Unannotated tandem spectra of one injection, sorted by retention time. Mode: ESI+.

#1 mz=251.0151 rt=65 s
235.9913:100 251.0130:84 237.9886:41 216.0426:27 236.9972:18 204.9431:9 203.0221:8 174.0123:7 217.0320:6 234.9778:6 239.0132:4

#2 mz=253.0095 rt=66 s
237.9887:100 251.0119:66 235.9903:64 253.0121:49 236.9902:32 239.9738:24 218.0404:22 216.0470:21 155.8851:17 201.0107:12 215.0366:12 173.0047:9 238.9881:9 221.1197:8 234.9507:8 204.0224:7 174.0123:7 191.0336:7

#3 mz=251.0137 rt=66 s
235.9893:100 251.0117:62 237.9879:34 218.0404:12 236.9934:11 237.0954:9 216.0389:8 215.0332:7 174.0207:6 201.0198:6 238.2058:6 245.0227:6

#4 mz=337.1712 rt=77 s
201.0481:100 337.1737:58 195.0936:36 194.0942:30 235.1321:29 167.0535:26 253.0775:24 292.0684:23 315.0430:23 180.0766:22 240.9982:21 243.0808:20 256.9792:20 292.9822:20 202.0483:19 265.3333:19 249.1610:18 263.1573:18 272.1360:18 297.1012:18 196.1083:18 284.1377:18 281.1157:16 333.2198:16 278.1942:15 295.0938:15 251.9458:15 291.9813:14 239.8517:12 289.1526:12 290.1542:12 330.2244:12 276.0725:12 276.1678:12 303.1822:11 242.0880:10

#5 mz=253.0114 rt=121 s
251.0152:100 237.9902:92 253.0110:72 235.9910:71 236.9906:21 203.0153:16 215.0293:12 239.9764:11 171.0483:10 174.9975:8 239.0036:7 217.0398:6 181.0788:6 218.0519:6 191.0072:6 166.0499:4

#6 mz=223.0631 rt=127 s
196.9733:100 126.1044:95 190.9984:89 189.0126:84 208.0207:84 211.0195:84 209.0179:63

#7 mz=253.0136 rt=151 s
237.9887:100 253.0144:72 235.9911:63 251.0130:53 216.0535:14 217.0369:12 218.0403:12 153.0568:11 215.0293:10 236.9938:9 176.0024:8 180.0594:8 251.2784:8 179.0600:6 239.9800:6 248.1357:6 250.0573:6 202.0332:5 247.1626:5 239.7575:4

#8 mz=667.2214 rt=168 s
622.0245:100 352.9115:38 580.8264:27 330.0970:24 399.4886:24 609.1544:24 445.8506:24 279.0772:22 487.1443:22 650.7466:22 351.0578:21 370.2068:21 574.1999:21 295.1048:20 407.0024:20 415.9632:20 486.1318:20 540.0136:20 183.1519:19 247.0925:19 283.1393:19 427.1137:19 528.3013:19 569.7266:19 589.2324:19 322.9784:18 508.2325:18 523.7545:18 477.8983:17 547.2666:17 599.2986:17 244.0358:17 350.8906:17 356.9586:17 433.1422:17 606.0276:17

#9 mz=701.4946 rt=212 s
701.4905:100 505.2478:21 189.0301:19 445.9313:19 516.0486:18 644.6144:18 540.2062:18 612.1315:17 399.2720:16 425.0610:15 426.6659:15 561.7817:15 620.9636:15 447.0088:14 209.1070:14 326.2055:14 453.2299:14 483.3109:14 614.9262:14 699.2805:14 258.2478:13 462.8752:12 326.7353:11 338.0779:11 345.9409:11 419.2589:11 543.0842:11 375.0179:11 516.6885:11 627.7648:11 314.1836:10 387.6521:10 423.0395:10 652.2434:10 340.1045:10 475.1754:10

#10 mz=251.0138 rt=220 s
235.9917:100 251.0113:82 237.9896:32 216.0445:23 218.0538:13 238.9836:11 175.0059:11 234.9506:9 181.0787:8 236.9913:7 186.9412:6 236.8108:6 235.8180:5

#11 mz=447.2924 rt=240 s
447.2916:100 333.2197:22 335.2008:20 317.0033:19 354.0260:17 273.0200:16 445.2872:16 390.1789:15 235.1363:14 315.0542:14 230.8551:13 283.1178:12 242.9516:11 257.2449:11 318.0938:11 336.2520:11 300.0089:10 304.1524:10 236.0854:10 263.0331:10 330.0274:10 369.1772:10 210.9361:7 325.1701:7 432.2139:7 371.3851:6 365.6948:5 360.8956:4 287.0354:4

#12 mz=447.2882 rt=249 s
447.2948:100 445.2785:22 341.0969:12 363.2244:11 383.2219:10 277.0159:9 399.1700:9 317.1168:9 301.1029:8 357.1875:8 361.0046:8 282.0890:8 412.1756:8 272.0308:7 217.0719:7 241.1268:7 316.1073:7 210.9176:7 316.9579:7 367.6600:7 368.1369:7 250.0774:6 323.2190:6 174.0123:5 445.7159:5 235.1559:5 425.2450:5 265.2502:5 387.2381:5 308.1566:4 377.0327:4 318.2302:3 444.8416:3 344.8864:3 380.0962:3 444.9626:3

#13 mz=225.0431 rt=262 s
225.0458:100 209.0120:47 210.0073:34 198.9913:27 196.9767:23 197.9765:23 207.0329:23 212.0021:20 191.9951:18 208.0023:17 214.0023:16 164.9919:16 189.0213:13 177.9868:8 195.1435:7 190.9983:6 191.1922:6 197.1075:5 210.9268:5

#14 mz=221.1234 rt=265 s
190.9983:100 209.0117:100 210.0021:51 196.9733:48 205.0891:46 180.9844:38 195.9904:22 211.9928:22 190.9245:20 202.7678:20 207.0289:20 190.8310:15 192.9679:15 209.8081:14 198.0034:12

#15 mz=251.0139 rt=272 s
251.0104:100 235.9921:80 237.9846:47 236.9881:26 217.0202:17 224.0870:14 216.0400:12 203.0311:11 215.0341:10 207.9563:9 174.0038:7 208.9687:7 218.0591:7 236.7421:6 248.7988:5 215.8808:3 235.0874:3

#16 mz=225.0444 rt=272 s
207.0350:100 209.0120:90 225.0479:43 190.9983:37 210.0083:36 191.9951:30 180.9586:29 166.9793:24 178.9662:21 188.9950:21 219.0203:17 200.1259:14 208.0391:14 215.9838:14 191.1970:11 190.0217:10

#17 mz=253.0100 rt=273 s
235.9897:100 237.9851:95 253.0111:82 251.0125:77 236.9945:51 153.0647:15 176.0108:13 215.0387:13 218.0443:10 224.0965:10 239.9850:10 202.0242:9 238.9935:8 216.0494:7 208.9687:5

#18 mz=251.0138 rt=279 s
235.9887:100 251.0130:93 237.9876:92 236.9970:23 216.0524:15 201.0254:13 164.0435:9 235.1363:9 174.0123:9 215.0367:9 238.9836:7 238.1566:7 210.9731:6 236.2422:4

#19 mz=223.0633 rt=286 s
207.0280:100 180.0679:33 196.9732:32 199.0003:30 209.0122:29 215.9932:25 206.1036:16 190.9983:12 194.9921:12 210.0760:12 216.9780:12 182.0923:11 208.0391:11 210.8250:8

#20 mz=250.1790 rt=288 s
235.9884:100 237.9847:28 236.9905:17 218.0403:13 215.0293:13 157.0572:12 191.0864:12 201.0197:12 237.1104:12 235.0777:11 216.0324:10 165.0410:9 179.0941:8 187.1156:7 248.0453:4

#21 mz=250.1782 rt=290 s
235.9914:100 237.9922:35 216.0428:25 197.0627:12 215.0412:11 166.0580:10 201.0197:10 233.1173:8 237.0103:7 229.0957:6 185.9750:6 250.1782:6 239.0427:5

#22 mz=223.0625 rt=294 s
209.0130:100 207.0287:90 196.9748:48 214.9826:39 164.9919:34 191.0029:29 211.2325:25 192.0128:22 147.0446:20 166.9876:20 208.0299:20 210.0113:20 216.9967:15 209.1438:10 149.0378:8 178.8895:8

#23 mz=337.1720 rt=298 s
201.0557:100 278.1948:34 245.1124:23 289.1669:23 240.0688:22 168.0271:21 198.0842:21 233.1173:21 265.1256:19 286.0427:19 278.9927:19 331.2256:19 214.0583:17 274.9508:17 298.9388:17 213.0522:17 262.1448:17 301.0587:17 185.0721:16 232.1450:15 227.0741:14 263.1158:14 279.1951:14 312.1530:14 288.1380:12 303.1978:12 321.1480:12 271.0224:11 281.1049:11 305.1872:11 315.0995:11 316.9466:11 333.2313:11 255.2652:10 288.0623:10 320.1549:9

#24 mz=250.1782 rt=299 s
235.9865:100 237.9921:58 236.1246:14 234.9702:13 216.0409:12 164.8855:10 217.0437:10 237.0070:9 213.9184:9 218.0309:8 146.0260:7 215.0293:7 192.0834:5 226.8052:5 201.1010:5 236.2520:5 95.9865:4

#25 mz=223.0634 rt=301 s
190.9991:100 209.0098:71 210.0141:50 207.0301:48 196.9760:36 210.1222:31 192.0481:29 221.1481:27 169.0450:25 149.0223:24 194.9921:23 180.9844:21 215.9713:21 190.0217:13 158.0654:11 207.8460:11

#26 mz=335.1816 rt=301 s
335.1837:100 201.0479:39 242.1077:30 193.0831:28 233.1076:26 273.1147:24 248.1406:24 289.1445:24 296.0801:24 321.1480:24 251.1167:23 278.1841:22 307.2061:21 279.1099:20 270.1835:20 203.0583:18 258.1351:18 251.0258:17 303.1749:17 231.1070:16 194.0941:15 218.0874:15 331.2323:15 226.0474:14 289.0368:13 293.1260:13 275.9771:13 279.1951:13 202.1148:11 229.0668:11 232.0965:11 196.1064:10 233.0200:10 300.0530:10 268.0920:9 291.0670:9

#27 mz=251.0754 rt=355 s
235.9861:100 216.0435:33 237.9923:22 236.9853:19 196.0581:13 215.0255:13 225.1570:12 224.0886:12 201.0107:11 160.0350:10 218.0403:8 207.1482:7 185.0027:6

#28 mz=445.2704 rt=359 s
240.2328:100 445.2704:72 307.2701:49 241.2361:32 308.2684:19 240.1182:17 194.9654:17 323.0666:17 430.1093:15 340.0969:14 301.1250:14 363.1453:14 414.9886:14 339.0701:13 348.2804:13 279.2803:13 307.0721:13 362.0954:13 367.0858:13 236.0462:12 326.1018:12 266.1438:12 342.1218:12 376.1297:12 425.2055:12 313.1223:11 360.2540:11 386.2853:11 235.0972:11 245.0725:11 419.2589:10 206.0487:10 323.2189:10 443.2968:10 316.7083:9 359.2384:9

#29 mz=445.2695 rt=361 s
240.2356:100 307.2731:26 445.2676:26 366.7927:25 241.2303:18 317.2076:18 290.0564:17 184.1799:16 313.9350:16 313.2126:16 331.2561:15 420.1208:15 332.2313:15 373.9446:15 247.1024:14 219.0014:14 326.2860:14 357.1393:14 387.2320:14 302.1657:13 365.2804:13 415.1185:13 326.0903:13 385.9220:13 244.1852:12 345.1706:12 378.7551:12 287.0138:12 338.0697:11 433.1686:11 405.2809:10 321.1822:9 332.0803:9 349.2328:9 424.2990:9 383.2094:9

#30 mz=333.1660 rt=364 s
333.1661:100 217.1188:25 211.1120:24 242.0581:23 201.0468:22 239.0132:20 227.1413:20 174.0291:19 267.1222:19 280.1225:19 224.1060:18 277.0158:17 289.1885:17 320.1435:15 275.1517:14 293.1325:14 331.1981:14 302.0438:12 294.1309:11 316.9465:11 269.2936:7 316.2206:7 291.9267:6

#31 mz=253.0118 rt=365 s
235.9861:100 237.9849:93 251.0110:61 218.0403:26 216.0400:25 239.0624:25 237.1248:17 196.0528:15 224.0869:15 239.9943:12 201.0197:12 236.2421:9 215.0293:7 237.0070:7 151.0602:7 181.8000:7 206.1127:6 176.0024:6 217.0437:6

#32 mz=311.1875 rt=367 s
209.1172:100 237.1103:54 191.1040:14 255.1328:11 166.0827:11 264.2441:11 250.1278:10 160.0834:9 276.1677:8 238.1172:8 195.0990:7 265.1879:6 286.1505:6 199.1532:5 282.1854:5 223.9438:5 252.1279:5

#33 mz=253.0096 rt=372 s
237.9862:100 253.0134:83 235.9926:72 251.0113:57 239.9898:19 193.0210:14 217.0249:13 181.0873:12 176.0108:11 216.0400:10 236.9991:10 229.0185:9 204.0223:9 215.0293:9 201.0107:7 236.8696:6 238.8457:6 219.2751:5 248.8390:5 235.7721:4

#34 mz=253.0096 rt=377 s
253.0126:100 235.9906:80 251.0122:76 237.9855:51 239.9872:29 236.9833:24 201.0142:22 216.0471:21 196.0528:18 159.1170:13 217.0396:13 202.0151:11 246.0614:11 211.0657:10 248.9999:10 174.0122:9 177.0102:9 238.1369:9 245.1124:9 165.0492:8 199.0543:7 208.9779:6 240.0688:5 239.0132:4 251.3087:4

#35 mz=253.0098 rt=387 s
235.9893:100 253.0112:79 237.9907:65 251.0136:39 240.0021:14 216.0512:14 203.1128:12 201.0169:10 217.0473:9 179.0941:9 239.0033:9 182.9707:8 215.0350:7 203.0173:7

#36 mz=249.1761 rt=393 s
235.9893:100 216.0435:29 154.8998:16 236.9972:12 221.1196:11 235.8504:8 164.9673:6

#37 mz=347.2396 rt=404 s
340.1556:100 268.0398:87 231.0488:81 242.2367:81 327.2309:77 257.1017:71 286.1073:71 307.1502:71 247.1024:68 305.0647:68 249.1407:61 279.0992:61 262.0829:58 270.0997:55 301.1693:55 291.0995:45 155.1220:42 269.1890:42 322.0854:42 280.0585:39 303.1194:39 305.8334:35 306.1679:35 248.1256:29 295.0609:29 225.1187:26 269.9740:23 274.9689:23

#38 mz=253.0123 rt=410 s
235.9920:100 253.0143:82 251.0063:70 237.9903:51 216.0494:28 239.9813:25 204.9430:19 184.9767:19 183.9637:17 224.1346:15 221.0817:14 225.1378:14 207.0289:12 238.9850:12 251.1135:11 201.0197:10 210.9731:9 236.9808:9 215.0199:6 236.1246:5 150.0434:5 192.8440:5 235.8112:5 236.7813:5 247.9549:5

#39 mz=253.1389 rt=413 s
237.9855:100 235.9943:67 251.0099:56 201.0197:24 184.9752:22 238.9784:17 208.9779:15 216.0405:13 239.9898:13 217.0343:13 236.9971:12 237.1051:6 238.7964:6 208.1310:5

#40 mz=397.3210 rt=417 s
379.3105:100 380.3144:46 394.3451:25 183.0139:22 315.1786:21 331.2026:21 381.2981:20 301.1250:19 378.2219:19 313.1900:18 248.0553:18 306.9715:17 174.1889:16 350.9622:16 248.8792:15 296.1898:15 317.1508:15 353.1749:14 353.9780:14 181.0787:14 219.1335:13 247.9248:13 351.1055:13 376.2038:13 329.0797:12 265.1360:11 374.2529:11 212.0949:10 282.0034:10 316.1186:9 344.2829:9 332.2197:8 386.6737:8 341.2145:8 349.2208:6 394.1679:6

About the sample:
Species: Cyanobacteria
Instrument: microTOF LC
Preparation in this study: Crude extracts and 75% and 100% MeOH fractions after C8 chromatography; analysed by LC-MS on a microTOF LC instrument.
Study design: Extracts of freshwater cyanobacteria strains from a culture collection were profiled by LC-MS. Crude extracts and selected fractions (75% and 100% MeOH) after C8 chromatography were analysed. No explicit comparison is designed.
Material: culture extract
Setting: freshwater
Method: microTOF LC
Dataset: Freshwater Cyanobacteria Crudes and Fractions University of Hawaii at Manoa
Accession: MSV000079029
